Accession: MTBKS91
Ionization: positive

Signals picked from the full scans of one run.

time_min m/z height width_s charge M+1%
1.34 500.118 1.2e6 5 1 18
1.34 123.047 1.0e6 5 - -
1.34 540.097 9.7e5 6 1 13
1.34 104.053 8.5e5 5 - -
1.34 342.085 8.2e5 5 - -
1.34 179.048 6.0e5 5 - -
1.34 364.065 6.0e5 5 - -
1.34 349.067 5.3e5 5 - -
1.36 654.607 8.1e5 4 - -
1.36 170.081 7.5e5 6 - -
1.36 750.620 5.8e5 4 2 47
1.38 210.061 1.3e7 10 1 7
1.38 193.034 7.6e6 6 1 6
1.38 148.060 4.6e6 14 - -
1.38 175.024 4.5e6 5 1 7
1.38 103.112 2.3e6 6 - -
1.38 385.061 1.9e6 6 1 13
1.38 162.076 8.5e5 4 1 8
1.38 147.029 7.4e5 6 - -
1.38 129.018 5.3e5 6 - -
1.40 322.077 6.7e6 6 1 13
1.40 102.091 1.9e6 16 - -
1.40 402.088 1.2e6 9 1 11
1.40 423.017 7.2e5 11 1 15
1.42 130.050 2.3e7 10 1 6
1.42 259.092 4.8e6 5 1 11
1.42 215.016 7.2e5 13 1 7
1.42 250.038 5.4e5 9 1 8
1.46 409.019 5.1e5 14 1 11
1.48 182.081 2.0e6 9 - -
1.48 261.144 6.2e5 9 1 11
1.51 132.102 5.4e7 6 1 7
1.51 324.129 5.6e6 11 1 14
1.51 133.105 3.6e6 6 - -
1.53 130.050 3.7e6 6 - -
1.53 454.130 6.3e5 7 1 19
1.53 437.104 5.3e5 7 1 18
1.56 245.077 2.7e6 8 1 9
1.56 188.055 2.3e6 12 - -
1.56 113.034 1.8e6 8 1 5
1.56 121.065 7.5e5 6 - -
1.56 176.055 7.0e5 12 1 10
1.56 307.150 6.3e5 10 1 11
1.56 170.045 4.8e5 9 - -
1.56 568.198 4.7e5 8 1 24
1.58 133.105 3.7e6 9 1 3
1.58 374.108 1.3e6 8 1 17
1.58 165.054 1.1e6 6 1 13
1.58 138.091 1.0e6 6 1 14
1.60 132.102 6.2e7 8 1 0
1.60 182.081 1.4e7 11 1 0
1.60 121.122 4.4e6 8 - -
1.60 102.091 1.9e6 12 - -
1.60 398.202 6.4e5 8 1 15
1.62 319.150 4.6e6 8 1 12
1.62 133.105 3.9e6 10 1 3
1.62 369.129 1.7e6 8 1 18
1.62 136.076 4.9e5 11 1 9
1.65 188.055 3.9e6 8 1 8
1.65 183.084 1.3e6 11 1 4
1.65 170.045 8.3e5 9 1 9
1.65 226.011 7.0e5 11 1 8
1.67 103.112 1.9e6 16 - -
1.67 205.082 7.1e5 11 1 10
1.69 132.102 4.0e7 9 - -
1.69 121.122 5.4e6 10 - -
1.69 176.092 4.9e5 11 1 8
1.74 103.112 2.8e6 7 - -
1.76 339.155 9.3e5 11 1 18
1.78 145.049 6.7e5 14 - -
1.81 102.091 3.8e6 7 - -
1.83 136.062 1.8e6 7 1 5
1.85 268.104 5.9e7 11 1 11
1.85 269.101 1.1e6 11 - -
1.90 102.091 2.8e6 9 - -
1.95 103.112 2.6e6 12 - -
1.95 268.108 4.9e5 8 - -
1.98 132.102 1.8e6 12 - -
1.98 168.088 6.9e5 14 1 7
2.00 322.106 9.9e5 15 1 10
2.08 145.049 5.7e5 18 - -
2.11 103.112 2.9e6 17 - -
2.11 102.091 2.9e6 20 - -
2.13 152.057 2.8e6 19 1 6
2.13 145.049 5.2e5 21 - -
2.16 160.076 8.2e5 14 - -
2.21 284.099 1.2e7 19 1 11
2.21 121.122 5.4e6 29 - -
2.21 567.191 5.4e5 14 1 18
2.29 102.091 2.8e6 8 - -
2.37 115.039 1.1e6 8 1 6
2.45 177.102 7.0e6 10 - -
2.45 160.076 5.7e6 10 1 13
2.45 115.039 1.2e6 10 1 6
2.45 184.060 4.8e5 16 1 8
2.51 103.112 3.0e6 16 - -
2.53 177.102 8.1e6 11 1 11
2.53 160.076 6.8e6 11 1 11
2.56 103.112 2.9e6 8 - -
2.56 102.091 2.8e6 6 - -
2.61 161.079 6.8e5 11 1 5
2.61 383.145 5.7e5 17 1 19
2.64 121.122 5.5e6 28 - -
2.64 166.086 2.1e6 5 - -
2.64 224.076 7.2e5 20 1 7
2.64 207.050 6.5e5 18 1 7
2.64 208.100 5.5e5 6 - -
2.66 103.112 3.1e6 11 - -
2.66 120.081 6.7e5 4 - -
2.66 130.050 5.1e5 7 - -
2.69 102.091 3.0e6 6 - -
2.69 145.049 5.1e5 12 - -
2.71 166.086 2.1e7 5 - -
2.76 121.122 5.5e6 9 1 0
2.76 167.089 5.0e6 7 - -
2.76 208.100 7.5e5 13 1 9
2.78 372.129 9.2e5 11 1 21
2.81 120.081 1.1e7 8 1 11
2.83 120.081 1.2e7 7 1 10
2.85 166.086 9.6e7 10 1 10
2.85 102.091 1.8e6 7 - -
2.87 120.081 1.4e7 10 1 8
2.87 103.112 2.1e6 5 - -
2.87 149.060 6.1e5 19 - -
2.90 331.165 1.6e6 15 1 19
2.92 166.086 9.2e7 8 1 10
2.96 121.122 5.4e6 14 1 0
2.96 103.112 2.3e6 8 - -
2.96 102.091 1.9e6 11 - -
3.01 166.086 6.3e7 7 1 10
3.01 120.081 1.1e7 8 - -
3.01 121.122 5.2e6 6 - -
3.06 103.112 2.9e6 7 - -
3.10 145.049 5.3e5 22 - -
3.13 166.086 3.2e7 9 1 11
3.15 130.050 5.2e5 32 - -
3.18 121.122 6.1e6 8 - -
3.21 103.112 3.5e6 12 - -
3.23 145.049 5.7e5 12 - -
3.26 102.091 2.6e6 8 - -
3.29 121.122 7.0e6 19 1 0
3.29 103.112 4.0e6 10 - -
3.32 102.091 2.6e6 15 - -
3.35 166.086 6.7e6 7 - -
3.35 122.126 5.4e5 124 - -
3.41 103.112 3.8e6 7 1 0
3.44 166.086 3.8e6 13 - -
3.47 145.049 6.0e5 11 - -
3.47 130.050 6.0e5 9 - -
3.50 103.112 4.1e6 13 1 0
3.50 102.091 2.4e6 16 - -
3.59 121.122 7.0e6 15 - -
3.62 145.049 6.6e5 17 - -
3.65 103.112 4.0e6 9 1 7
3.71 103.112 3.8e6 6 1 8
3.75 146.117 5.0e5 17 1 8
3.78 102.091 2.7e6 15 - -
3.81 103.112 3.4e6 10 - -
3.84 102.091 3.0e6 10 - -
3.88 103.112 3.6e6 12 - -
3.88 122.096 7.6e5 10 1 11
3.94 121.122 6.9e6 19 - -
3.94 105.070 4.8e5 14 1 7
3.97 370.153 1.1e6 19 1 15
4.01 102.091 4.4e6 8 - -
4.07 102.091 3.4e6 8 - -
4.14 103.112 3.5e6 29 - -
4.14 102.091 3.5e6 8 - -
4.14 380.148 2.6e6 16 1 14
4.17 121.122 4.9e6 8 - -
4.23 121.122 5.0e6 20 - -
4.23 102.091 3.6e6 6 - -
4.27 102.091 3.8e6 12 - -
4.33 121.122 4.1e6 10 - -
4.43 102.091 4.3e6 25 - -
4.46 103.112 2.4e6 10 - -
4.49 102.091 4.3e6 8 - -
4.49 121.122 4.2e6 14 - -
4.56 359.103 1.6e6 12 1 11
4.59 103.112 2.0e6 10 - -
4.69 103.112 1.8e6 10 - -
4.69 130.050 5.1e5 17 - -
4.72 291.107 9.9e5 10 1 12
4.72 394.164 6.9e5 12 1 16
4.75 102.091 4.5e6 13 - -
4.85 382.171 3.1e6 9 1 16
4.85 220.118 7.6e5 9 1 10
4.88 102.091 3.8e6 9 - -
4.88 323.109 6.5e5 15 1 12
4.91 193.133 1.0e6 11 1 10
4.94 446.250 1.7e6 7 1 20
4.94 312.130 1.4e6 7 1 11
4.94 360.132 5.5e5 9 1 10
4.97 102.091 5.0e6 16 - -
4.97 284.197 2.6e6 9 1 15
5.03 121.122 2.8e6 18 - -
5.06 102.091 5.3e6 7 - -
5.06 251.139 4.2e6 7 1 14
5.09 204.086 9.5e5 7 - -
5.09 165.167 6.4e5 5 - -
